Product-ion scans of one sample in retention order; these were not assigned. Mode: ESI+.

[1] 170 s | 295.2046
102.096 (10%)
107.053 (69%)
161.111 (17%)
162.060 (16%)
206.121 (100%)
207.124 (11%)
208.058 (28%)
224.053 (18%)
226.049 (10%)
234.038 (13%)
250.032 (11%)
252.048 (38%)
268.043 (10%)
278.178 (52%)

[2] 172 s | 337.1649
84.085 (6%)
86.038 (5%)
110.074 (6%)
116.074 (4%)
130.090 (6%)
136.078 (7%)
162.059 (19%)
203.085 (5%)
206.122 (5%)
228.060 (5%)
234.127 (100%)
235.132 (14%)
256.056 (6%)
282.032 (16%)

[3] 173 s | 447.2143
117.038 (5%)
136.082 (3%)
145.032 (29%)
146.037 (4%)
147.045 (3%)
149.063 (4%)
162.060 (6%)
175.044 (9%)
177.058 (100%)
178.062 (14%)
179.066 (3%)
282.032 (4%)
311.092 (7%)
359.115 (3%)

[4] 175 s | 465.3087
100.080 (39%)
110.073 (6%)
130.090 (45%)
171.153 (39%)
191.094 (9%)
201.165 (16%)
208.072 (7%)
209.107 (10%)
237.100 (17%)
299.248 (6%)
317.256 (9%)
318.262 (6%)
349.213 (14%)
465.308 (100%)

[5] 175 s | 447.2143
98.065 (5%)
117.040 (5%)
136.080 (5%)
141.102 (5%)
145.033 (36%)
149.062 (5%)
156.082 (7%)
162.058 (12%)
175.043 (15%)
177.058 (100%)
178.063 (14%)
310.083 (6%)
311.095 (7%)
359.112 (6%)

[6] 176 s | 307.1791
70.070 (71%)
84.085 (13%)
107.054 (17%)
110.076 (14%)
112.091 (100%)
137.065 (42%)
162.058 (14%)
170.101 (22%)
175.039 (14%)
203.036 (51%)
221.049 (47%)
282.032 (15%)
305.158 (16%)
307.177 (27%)

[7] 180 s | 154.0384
116.054 (8%)
117.061 (7%)
128.026 (5%)
128.053 (100%)
129.047 (16%)
130.069 (12%)
132.050 (5%)
144.049 (10%)
145.058 (11%)
146.064 (93%)

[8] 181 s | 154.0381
91.060 (7%)
101.044 (3%)
104.056 (4%)
116.053 (9%)
117.061 (11%)
118.067 (6%)
128.053 (100%)
129.054 (20%)
130.069 (9%)
132.047 (7%)
134.064 (3%)
144.048 (4%)
145.055 (21%)
146.064 (79%)

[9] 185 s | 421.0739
146.064 (10%)
204.037 (8%)
214.051 (12%)
220.033 (8%)
222.046 (9%)
230.018 (14%)
230.046 (21%)
238.042 (12%)
240.058 (18%)
248.027 (37%)
266.037 (100%)
267.040 (11%)
284.048 (18%)
421.073 (8%)

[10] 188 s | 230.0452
123.047 (41%)
128.054 (26%)
129.075 (14%)
146.064 (99%)
175.077 (24%)
185.015 (19%)
187.056 (16%)
196.062 (14%)
202.021 (44%)
203.026 (18%)
204.034 (16%)
217.043 (12%)
220.031 (100%)
221.036 (15%)

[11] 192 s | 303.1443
70.070 (11%)
84.085 (17%)
114.059 (14%)
130.068 (18%)
132.085 (54%)
144.086 (26%)
146.064 (19%)
159.095 (100%)
160.098 (16%)
170.063 (17%)
214.098 (11%)
231.124 (83%)
238.044 (18%)
303.146 (53%)

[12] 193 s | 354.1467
84.086 (18%)
130.069 (62%)
134.063 (21%)
150.059 (100%)
152.075 (97%)
163.090 (28%)
195.068 (17%)
225.090 (41%)
249.106 (35%)
263.120 (19%)
267.115 (20%)
275.118 (25%)
281.128 (21%)
292.148 (18%)

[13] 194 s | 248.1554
84.085 (13%)
91.058 (7%)
107.053 (16%)
112.116 (19%)
113.074 (8%)
155.122 (54%)
182.078 (8%)
205.020 (11%)
209.044 (8%)
210.071 (12%)
223.031 (27%)
225.094 (100%)
226.096 (15%)
241.042 (21%)

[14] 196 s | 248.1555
84.085 (16%)
91.058 (12%)
107.053 (19%)
112.116 (23%)
113.075 (12%)
119.053 (8%)
120.060 (11%)
131.054 (11%)
155.122 (64%)
210.070 (17%)
223.032 (16%)
225.094 (100%)
226.098 (15%)
241.041 (14%)

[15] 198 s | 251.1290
84.086 (21%)
91.059 (15%)
107.054 (31%)
112.116 (18%)
155.123 (47%)
187.011 (21%)
187.032 (13%)
205.021 (47%)
209.044 (23%)
223.031 (100%)
225.095 (40%)
226.097 (40%)
234.955 (32%)
241.042 (75%)

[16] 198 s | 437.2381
84.084 (2%)
86.099 (2%)
110.075 (3%)
120.083 (2%)
129.106 (2%)
130.090 (2%)
185.168 (2%)
199.111 (4%)
206.123 (2%)
227.103 (3%)
269.109 (7%)
287.120 (11%)
305.130 (10%)
437.238 (100%)

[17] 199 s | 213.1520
79.059 (17%)
83.054 (5%)
91.059 (8%)
93.074 (29%)
95.054 (6%)
97.069 (7%)
105.075 (4%)
107.053 (4%)
107.089 (18%)
133.105 (8%)
135.121 (100%)
136.123 (5%)
149.136 (7%)
153.132 (4%)

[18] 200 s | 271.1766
84.085 (20%)
107.053 (100%)
112.116 (32%)
113.074 (10%)
121.069 (9%)
135.049 (14%)
148.056 (8%)
150.071 (45%)
151.076 (7%)
155.122 (55%)
163.080 (21%)
165.095 (21%)
191.073 (39%)
206.122 (10%)

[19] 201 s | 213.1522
79.059 (14%)
81.072 (4%)
83.052 (4%)
84.965 (4%)
91.059 (13%)
93.074 (25%)
97.068 (6%)
105.074 (7%)
107.054 (5%)
107.089 (19%)
133.105 (15%)
135.121 (100%)
136.125 (8%)
149.136 (8%)

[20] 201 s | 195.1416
79.059 (23%)
91.059 (23%)
93.075 (27%)
105.050 (8%)
105.074 (11%)
107.053 (14%)
107.090 (22%)
133.104 (13%)
135.049 (16%)
135.121 (100%)
136.125 (11%)
146.066 (9%)
147.065 (13%)
174.989 (18%)

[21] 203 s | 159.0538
79.003 (16%)
89.044 (87%)
91.060 (18%)
97.011 (36%)
106.996 (36%)
116.054 (100%)
117.060 (17%)
120.047 (27%)
125.007 (27%)
128.030 (16%)
134.062 (19%)
144.047 (75%)
145.057 (20%)

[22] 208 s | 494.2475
130.070 (35%)
132.085 (28%)
155.121 (23%)
159.096 (100%)
187.148 (29%)
195.080 (27%)
221.095 (41%)
257.117 (27%)
267.100 (33%)
289.143 (47%)
342.166 (28%)
466.273 (55%)
467.273 (23%)
478.271 (35%)

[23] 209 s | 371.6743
70.070 (23%)
110.076 (100%)
111.059 (16%)
120.085 (33%)
121.047 (13%)
139.053 (13%)
142.035 (12%)
153.070 (58%)
170.096 (16%)
171.026 (15%)
181.064 (13%)
217.138 (98%)
218.140 (11%)
245.132 (40%)

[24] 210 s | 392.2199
86.101 (17%)
98.101 (44%)
99.103 (6%)
110.075 (12%)
120.085 (20%)
155.121 (10%)
166.090 (8%)
171.153 (22%)
199.148 (54%)
200.152 (7%)
228.052 (8%)
297.140 (6%)
319.176 (100%)
320.178 (21%)

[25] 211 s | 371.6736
70.070 (23%)
86.101 (14%)
110.076 (100%)
111.059 (12%)
120.085 (30%)
121.046 (12%)
139.054 (12%)
142.036 (10%)
153.070 (55%)
154.066 (9%)
170.096 (16%)
181.064 (13%)
217.137 (85%)
245.131 (33%)

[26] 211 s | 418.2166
86.100 (12%)
98.062 (12%)
130.070 (36%)
132.085 (36%)
142.068 (14%)
151.090 (10%)
159.096 (100%)
160.099 (11%)
170.063 (48%)
177.105 (21%)
195.081 (13%)
221.095 (16%)
289.141 (19%)
415.263 (15%)

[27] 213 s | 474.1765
107.054 (4%)
137.064 (7%)
149.064 (4%)
206.121 (45%)
207.124 (5%)
235.147 (3%)
236.132 (17%)
250.147 (8%)
306.221 (3%)
455.257 (19%)
456.260 (4%)
472.162 (3%)
472.283 (29%)
474.176 (100%)

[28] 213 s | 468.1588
86.102 (3%)
120.085 (2%)
136.081 (3%)
137.065 (4%)
147.048 (4%)
177.059 (5%)
206.122 (17%)
236.132 (10%)
249.104 (3%)
250.149 (3%)
324.226 (3%)
352.075 (3%)
455.254 (7%)
468.160 (100%)

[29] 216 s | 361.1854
84.086 (3%)
120.086 (2%)
121.103 (2%)
130.071 (2%)
147.121 (2%)
149.064 (2%)
157.104 (2%)
175.120 (2%)
187.151 (2%)
209.087 (3%)
231.125 (3%)
289.165 (100%)
290.171 (11%)
361.186 (75%)

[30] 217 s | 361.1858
116.075 (1%)
120.085 (2%)
124.077 (1%)
137.065 (1%)
139.044 (1%)
147.123 (2%)
161.100 (1%)
231.124 (2%)
261.110 (1%)
289.165 (100%)
290.168 (13%)
291.174 (2%)
303.179 (2%)
361.186 (64%)

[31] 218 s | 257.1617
84.086 (18%)
107.054 (21%)
112.117 (63%)
113.075 (28%)
131.055 (12%)
135.048 (20%)
155.122 (84%)
223.079 (23%)
225.095 (100%)
234.956 (37%)
240.195 (19%)
251.074 (74%)
252.076 (12%)
252.965 (12%)

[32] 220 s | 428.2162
86.101 (75%)
101.075 (35%)
110.076 (100%)
120.084 (52%)
136.080 (16%)
216.129 (53%)
217.104 (18%)
217.136 (94%)
218.141 (17%)
232.077 (36%)
245.132 (68%)
273.127 (99%)
274.128 (17%)
426.157 (16%)

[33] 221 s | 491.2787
86.100 (16%)
98.099 (12%)
116.075 (23%)
120.085 (29%)
145.064 (100%)
146.068 (11%)
171.153 (30%)
199.148 (66%)
200.150 (16%)
227.143 (19%)
263.113 (10%)
263.142 (15%)
489.248 (10%)
491.276 (18%)

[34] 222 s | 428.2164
70.071 (16%)
86.101 (31%)
101.075 (17%)
110.075 (97%)
120.086 (40%)
123.121 (17%)
159.069 (21%)
171.027 (18%)
216.126 (69%)
217.136 (84%)
232.080 (18%)
245.132 (36%)
255.116 (23%)
273.126 (100%)

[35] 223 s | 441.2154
98.064 (27%)
115.091 (15%)
147.048 (19%)
157.112 (43%)
169.137 (9%)
204.105 (13%)
206.121 (68%)
225.094 (60%)
267.103 (27%)
277.192 (12%)
285.116 (35%)
311.094 (9%)
439.230 (11%)
441.216 (100%)

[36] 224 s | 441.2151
98.064 (28%)
110.074 (19%)
137.063 (43%)
147.048 (31%)
157.112 (48%)
201.058 (27%)
205.136 (19%)
206.121 (95%)
225.094 (75%)
267.103 (34%)
285.116 (30%)
422.161 (50%)
439.190 (21%)
441.216 (100%)

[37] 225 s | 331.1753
91.060 (2%)
110.072 (2%)
120.085 (3%)
146.063 (2%)
201.112 (2%)
215.085 (2%)
238.041 (2%)
241.117 (2%)
256.055 (2%)
259.155 (100%)
260.159 (13%)
280.053 (2%)
329.154 (2%)
331.176 (83%)

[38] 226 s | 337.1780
96.086 (2%)
107.054 (2%)
124.080 (14%)
125.083 (2%)
136.079 (35%)
137.065 (2%)
137.084 (2%)
164.074 (100%)
165.077 (7%)
182.084 (18%)
183.088 (2%)
194.086 (2%)
196.099 (2%)
243.094 (4%)

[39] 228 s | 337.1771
84.087 (3%)
96.085 (4%)
120.085 (4%)
121.105 (3%)
124.080 (15%)
133.106 (3%)
136.079 (31%)
148.081 (5%)
152.075 (3%)
164.074 (100%)
165.077 (7%)
182.086 (21%)
243.092 (5%)
253.106 (4%)

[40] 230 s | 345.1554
116.075 (5%)
120.086 (6%)
133.105 (7%)
215.132 (6%)
228.047 (7%)
230.046 (9%)
273.134 (86%)
274.137 (8%)
281.096 (5%)
287.147 (11%)
299.105 (9%)
327.101 (6%)
343.129 (6%)
345.154 (100%)

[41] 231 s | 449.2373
86.100 (4%)
120.084 (4%)
146.084 (5%)
159.097 (4%)
180.105 (8%)
216.103 (4%)
290.105 (5%)
307.134 (3%)
308.116 (9%)
325.145 (4%)
365.155 (6%)
377.217 (91%)
378.221 (21%)
449.239 (100%)

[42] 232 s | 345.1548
81.074 (5%)
91.060 (5%)
119.089 (5%)
121.106 (7%)
130.070 (6%)
133.106 (5%)
147.122 (6%)
273.134 (100%)
274.138 (17%)
281.083 (5%)
287.148 (9%)
309.092 (6%)
327.097 (8%)
345.156 (99%)

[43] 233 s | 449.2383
147.119 (5%)
159.093 (5%)
164.075 (9%)
180.105 (13%)
262.110 (6%)
290.111 (9%)
307.130 (4%)
308.115 (20%)
349.169 (6%)
363.151 (5%)
377.218 (97%)
378.221 (15%)
447.218 (6%)
449.238 (100%)

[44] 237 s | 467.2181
110.076 (9%)
156.081 (18%)
157.081 (2%)
345.147 (1%)
347.156 (1%)
367.171 (1%)
385.173 (2%)
403.180 (2%)
406.133 (1%)
450.301 (1%)
452.192 (3%)
464.221 (1%)
465.240 (10%)
467.218 (100%)

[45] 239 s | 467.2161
110.075 (31%)
137.064 (2%)
156.080 (60%)
157.085 (5%)
244.099 (2%)
347.156 (2%)
385.172 (3%)
403.185 (4%)
408.108 (3%)
421.190 (4%)
450.294 (3%)
452.193 (3%)
465.240 (11%)
467.217 (100%)

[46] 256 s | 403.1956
121.105 (2%)
149.137 (2%)
246.983 (2%)
273.134 (2%)
273.169 (8%)
274.175 (2%)
331.176 (100%)
332.178 (19%)
333.178 (2%)
345.189 (10%)
346.189 (2%)
357.164 (3%)
401.286 (2%)
403.196 (79%)

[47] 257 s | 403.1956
105.073 (2%)
153.097 (2%)
181.099 (2%)
273.134 (3%)
273.169 (10%)
274.175 (2%)
331.177 (100%)
332.178 (15%)
333.177 (3%)
345.191 (8%)
346.189 (2%)
357.165 (2%)
401.197 (2%)
403.197 (87%)

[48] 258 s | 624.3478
343.168 (10%)
344.175 (9%)
373.178 (6%)
394.214 (5%)
438.205 (4%)
464.219 (3%)
466.236 (100%)
467.242 (64%)
468.249 (35%)
469.253 (8%)
591.319 (35%)
592.322 (13%)
593.325 (3%)
622.028 (3%)

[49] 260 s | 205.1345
97.973 (7%)
103.057 (7%)
107.054 (8%)
131.053 (6%)
147.048 (10%)
150.038 (17%)
155.031 (11%)
159.044 (7%)
164.035 (100%)
173.039 (40%)
174.989 (6%)
179.006 (10%)
182.045 (28%)
197.014 (12%)

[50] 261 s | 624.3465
373.178 (100%)
374.181 (26%)
464.219 (30%)
465.226 (33%)
466.235 (57%)
467.241 (30%)
468.249 (23%)
496.244 (13%)
497.252 (12%)
589.302 (15%)
590.307 (8%)
591.318 (17%)
592.320 (7%)
593.333 (7%)

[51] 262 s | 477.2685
229.078 (2%)
247.087 (6%)
271.123 (3%)
351.185 (11%)
352.190 (3%)
369.197 (8%)
399.123 (2%)
405.248 (75%)
406.252 (18%)
407.254 (3%)
433.159 (2%)
451.170 (4%)
452.171 (2%)
477.268 (100%)

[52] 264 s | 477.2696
247.085 (5%)
271.122 (3%)
301.158 (4%)
325.151 (4%)
351.188 (14%)
352.191 (3%)
369.196 (14%)
387.210 (4%)
399.129 (4%)
405.249 (82%)
406.251 (13%)
433.159 (5%)
451.171 (6%)
477.270 (100%)

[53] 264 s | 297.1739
110.063 (25%)
124.081 (47%)
125.087 (26%)
126.094 (21%)
136.080 (31%)
164.074 (43%)
211.127 (49%)
212.133 (22%)
225.140 (29%)
269.131 (21%)
270.137 (23%)
283.148 (20%)
285.164 (100%)
286.166 (24%)

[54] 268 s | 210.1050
114.047 (21%)
115.012 (31%)
117.037 (27%)
125.058 (22%)
131.006 (27%)
133.022 (60%)
134.063 (27%)
145.032 (23%)
151.032 (45%)
154.079 (100%)
174.096 (22%)
174.987 (34%)
184.973 (16%)
191.063 (29%)

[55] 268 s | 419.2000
191.065 (16%)
209.071 (14%)
231.095 (13%)
249.104 (37%)
273.169 (53%)
284.071 (17%)
289.137 (12%)
295.145 (15%)
307.145 (44%)
345.190 (100%)
347.176 (81%)
348.181 (19%)
417.210 (70%)
419.201 (71%)

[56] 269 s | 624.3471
299.141 (10%)
344.175 (10%)
373.178 (49%)
374.182 (11%)
464.220 (16%)
465.226 (17%)
466.235 (100%)
467.241 (49%)
468.249 (40%)
469.253 (10%)
499.270 (13%)
591.318 (38%)
592.323 (13%)
593.332 (12%)

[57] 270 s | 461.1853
137.065 (12%)
152.063 (9%)
250.145 (7%)
286.185 (17%)
304.194 (29%)
314.108 (10%)
364.142 (11%)
372.158 (15%)
373.148 (13%)
384.154 (7%)
393.158 (8%)
459.237 (15%)
459.284 (31%)
461.186 (100%)

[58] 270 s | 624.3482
299.141 (12%)
373.178 (90%)
374.182 (21%)
464.219 (37%)
465.226 (41%)
466.235 (100%)
467.240 (35%)
468.249 (33%)
499.269 (12%)
589.303 (20%)
590.306 (11%)
591.318 (30%)
592.320 (12%)
593.334 (13%)

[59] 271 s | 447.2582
110.076 (9%)
124.079 (4%)
134.032 (5%)
137.065 (5%)
140.111 (6%)
151.116 (4%)
156.080 (6%)
351.188 (4%)
369.197 (4%)
375.237 (100%)
376.240 (23%)
404.292 (4%)
445.262 (4%)
447.259 (91%)

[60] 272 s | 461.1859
107.090 (10%)
137.064 (24%)
152.063 (13%)
286.184 (12%)
304.192 (36%)
364.145 (9%)
373.148 (16%)
393.163 (10%)
393.664 (10%)
418.273 (10%)
438.675 (11%)
459.235 (25%)
459.283 (50%)
461.185 (100%)

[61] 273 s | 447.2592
110.075 (6%)
124.079 (4%)
134.031 (2%)
136.066 (2%)
140.111 (4%)
156.081 (4%)
253.194 (2%)
351.185 (3%)
369.196 (3%)
375.238 (100%)
376.242 (21%)
377.245 (3%)
445.257 (3%)
447.259 (92%)

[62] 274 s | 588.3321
86.101 (1%)
120.085 (2%)
199.111 (1%)
199.184 (3%)
227.107 (1%)
227.177 (1%)
343.168 (100%)
344.174 (30%)
464.219 (1%)
466.235 (8%)
467.241 (6%)
468.249 (5%)
469.261 (3%)
585.243 (1%)

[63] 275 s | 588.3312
86.101 (2%)
120.084 (3%)
199.111 (1%)
199.184 (3%)
227.104 (1%)
227.177 (1%)
343.168 (100%)
344.174 (30%)
345.176 (1%)
466.236 (8%)
467.242 (6%)
468.249 (5%)
469.261 (2%)
585.243 (1%)

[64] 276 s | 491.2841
149.101 (2%)
247.089 (4%)
333.176 (2%)
349.171 (2%)
351.187 (9%)
369.198 (11%)
370.200 (2%)
387.208 (3%)
419.264 (78%)
420.267 (20%)
421.270 (2%)
472.344 (2%)
489.320 (4%)
491.284 (100%)

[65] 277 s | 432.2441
81.075 (13%)
102.060 (10%)
120.070 (13%)
133.106 (12%)
137.064 (17%)
146.030 (14%)
147.121 (11%)
228.051 (84%)
229.057 (100%)
240.109 (11%)
291.199 (12%)
361.222 (15%)
414.234 (15%)
432.241 (19%)

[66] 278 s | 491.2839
149.101 (2%)
247.089 (2%)
351.186 (8%)
367.130 (5%)
367.181 (2%)
368.140 (4%)
369.197 (8%)
387.208 (3%)
419.263 (75%)
420.267 (16%)
421.269 (2%)
433.280 (2%)
489.319 (3%)
491.284 (100%)

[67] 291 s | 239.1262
105.042 (18%)
114.047 (11%)
115.010 (15%)
125.060 (21%)
131.005 (14%)
133.022 (27%)
134.063 (32%)
145.074 (10%)
151.032 (28%)
153.071 (13%)
154.080 (100%)
174.095 (55%)
191.063 (39%)
203.115 (29%)

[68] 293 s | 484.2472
126.025 (3%)
131.074 (1%)
208.067 (2%)
215.183 (2%)
299.142 (2%)
345.148 (19%)
346.152 (4%)
359.163 (100%)
360.166 (27%)
361.170 (4%)
371.263 (2%)
464.290 (2%)
481.307 (2%)
484.246 (3%)

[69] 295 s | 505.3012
159.121 (1%)
355.266 (6%)
356.266 (2%)
371.216 (1%)
373.277 (2%)
411.253 (2%)
433.279 (62%)
434.282 (14%)
435.288 (3%)
447.295 (2%)
502.308 (1%)
503.298 (3%)
503.328 (3%)
505.300 (100%)

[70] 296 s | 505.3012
137.100 (2%)
145.107 (2%)
159.120 (2%)
255.177 (1%)
355.264 (5%)
356.267 (1%)
433.279 (37%)
434.282 (12%)
447.243 (1%)
447.297 (7%)
448.299 (2%)
503.303 (5%)
503.336 (8%)
505.300 (100%)

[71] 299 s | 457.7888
149.100 (19%)
159.120 (6%)
351.189 (4%)
355.263 (10%)
387.235 (5%)
389.252 (100%)
390.258 (8%)
427.198 (4%)
429.233 (6%)
431.269 (7%)
445.208 (4%)
447.243 (6%)
448.247 (4%)
449.278 (4%)

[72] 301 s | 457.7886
119.090 (5%)
135.121 (6%)
147.119 (8%)
149.099 (19%)
159.119 (7%)
181.127 (4%)
355.265 (22%)
389.254 (100%)
390.255 (13%)
429.232 (7%)
431.263 (8%)
445.206 (6%)
447.242 (15%)
449.279 (5%)

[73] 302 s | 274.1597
95.090 (20%)
105.074 (21%)
121.105 (22%)
133.105 (31%)
145.106 (26%)
147.121 (25%)
159.121 (32%)
197.109 (21%)
200.119 (24%)
206.118 (45%)
215.123 (70%)
224.127 (100%)
233.133 (27%)
269.108 (20%)

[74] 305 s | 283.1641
105.074 (16%)
133.105 (14%)
145.104 (12%)
147.121 (12%)
159.121 (24%)
161.136 (12%)
196.097 (14%)
197.112 (18%)
200.118 (22%)
206.117 (49%)
215.124 (66%)
224.128 (100%)
233.133 (33%)
269.110 (18%)

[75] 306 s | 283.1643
95.090 (10%)
105.073 (16%)
147.120 (10%)
159.120 (20%)
187.108 (12%)
197.112 (11%)
200.117 (18%)
206.119 (35%)
209.123 (11%)
215.123 (56%)
224.128 (100%)
233.134 (29%)
269.111 (12%)
271.126 (15%)

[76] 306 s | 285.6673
105.074 (12%)
107.089 (11%)
159.120 (19%)
161.137 (11%)
187.109 (16%)
196.098 (12%)
197.112 (12%)
200.117 (15%)
206.118 (41%)
215.123 (65%)
224.128 (100%)
233.133 (32%)
269.109 (11%)
271.126 (15%)

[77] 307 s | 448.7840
85.033 (14%)
133.106 (17%)
135.121 (16%)
145.105 (20%)
147.120 (20%)
152.060 (17%)
159.121 (33%)
161.136 (20%)
355.265 (47%)
356.268 (24%)
411.224 (21%)
429.233 (45%)
430.239 (14%)
447.245 (100%)

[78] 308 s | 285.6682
105.074 (12%)
119.090 (10%)
133.105 (10%)
159.121 (15%)
161.137 (10%)
196.098 (14%)
197.111 (11%)
200.118 (15%)
206.118 (38%)
215.123 (71%)
224.128 (100%)
233.133 (34%)
269.109 (10%)
271.124 (12%)

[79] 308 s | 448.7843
145.106 (8%)
147.121 (13%)
159.121 (16%)
161.136 (13%)
173.136 (8%)
271.210 (8%)
355.267 (36%)
356.269 (11%)
373.277 (8%)
411.220 (9%)
429.234 (33%)
430.235 (8%)
445.227 (12%)
447.244 (100%)

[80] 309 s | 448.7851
133.105 (6%)
135.121 (7%)
145.105 (6%)
147.120 (9%)
159.121 (15%)
161.137 (7%)
355.265 (29%)
356.271 (7%)
373.276 (6%)
411.222 (9%)
429.234 (27%)
430.237 (7%)
446.273 (6%)
447.244 (100%)

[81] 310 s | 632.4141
159.120 (8%)
337.253 (10%)
355.266 (55%)
356.269 (16%)
373.276 (18%)
374.279 (7%)
429.234 (9%)
447.244 (46%)
448.248 (14%)
465.255 (21%)
466.258 (7%)
483.266 (8%)
536.239 (14%)
632.415 (100%)

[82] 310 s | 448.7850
95.090 (8%)
124.079 (11%)
135.121 (8%)
147.120 (9%)
159.121 (19%)
161.135 (9%)
253.195 (7%)
355.266 (31%)
356.269 (10%)
411.223 (10%)
429.233 (38%)
430.235 (10%)
446.276 (9%)
447.244 (100%)

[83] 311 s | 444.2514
122.064 (18%)
124.080 (6%)
138.095 (100%)
139.098 (9%)
140.111 (15%)
159.121 (4%)
207.154 (20%)
235.147 (7%)
251.178 (54%)
252.182 (11%)
279.173 (7%)
355.268 (7%)
429.233 (10%)
444.253 (23%)

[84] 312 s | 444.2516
122.063 (11%)
124.079 (8%)
138.096 (100%)
139.100 (12%)
140.111 (16%)
159.121 (6%)
207.153 (15%)
235.147 (6%)
251.180 (43%)
252.180 (5%)
279.175 (7%)
355.263 (6%)
429.233 (8%)
444.250 (12%)

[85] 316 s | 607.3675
166.090 (2%)
180.105 (2%)
277.220 (2%)
467.246 (4%)
485.260 (9%)
486.264 (2%)
487.273 (3%)
535.349 (19%)
536.355 (5%)
537.349 (2%)
565.221 (3%)
605.324 (2%)
605.379 (2%)
607.369 (100%)

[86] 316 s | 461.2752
85.033 (24%)
123.048 (39%)
277.220 (10%)
305.215 (32%)
319.214 (6%)
335.193 (25%)
336.194 (8%)
337.182 (8%)
337.223 (7%)
353.201 (26%)
354.205 (9%)
389.254 (91%)
390.260 (19%)
461.275 (100%)

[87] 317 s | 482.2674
86.101 (4%)
158.100 (8%)
169.138 (5%)
176.111 (24%)
188.146 (8%)
245.167 (5%)
289.195 (18%)
290.196 (5%)
317.183 (23%)
318.187 (6%)
335.193 (100%)
336.197 (18%)
353.203 (89%)
354.205 (14%)

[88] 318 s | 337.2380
105.074 (8%)
109.105 (6%)
123.049 (12%)
135.083 (6%)
137.059 (6%)
149.063 (11%)
161.140 (7%)
163.081 (25%)
165.012 (5%)
317.180 (28%)
335.191 (100%)
337.240 (16%)

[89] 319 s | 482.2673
158.101 (6%)
169.137 (3%)
176.111 (17%)
188.147 (5%)
241.159 (3%)
289.194 (15%)
317.182 (20%)
318.185 (4%)
335.192 (100%)
336.196 (18%)
337.195 (5%)
353.202 (83%)
354.206 (12%)
355.205 (3%)

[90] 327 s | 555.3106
85.033 (18%)
103.078 (8%)
130.091 (9%)
131.074 (54%)
144.106 (12%)
183.068 (6%)
189.168 (10%)
274.112 (7%)
277.092 (11%)
333.207 (17%)
454.302 (7%)
455.314 (27%)
456.319 (7%)
555.312 (100%)

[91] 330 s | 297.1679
123.048 (100%)
124.053 (9%)
133.105 (7%)
134.065 (10%)
153.071 (14%)
154.079 (27%)
163.080 (12%)
174.095 (43%)
191.062 (13%)
194.111 (8%)
203.116 (45%)
209.071 (11%)
232.136 (12%)
249.102 (9%)

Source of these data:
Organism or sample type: Mus musculus
Mass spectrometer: impact
Material: feces
Latitude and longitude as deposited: 32.84 N, 117.26 W
Extract: 50% methanol
Treatment: Trypanosoma cruzi infection (CL+Luc)
Health: Chagas disease (infected)
Time: day 49 post-infection
Method: LC-MS C18 positive ESI, maXis Impact
Infection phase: post
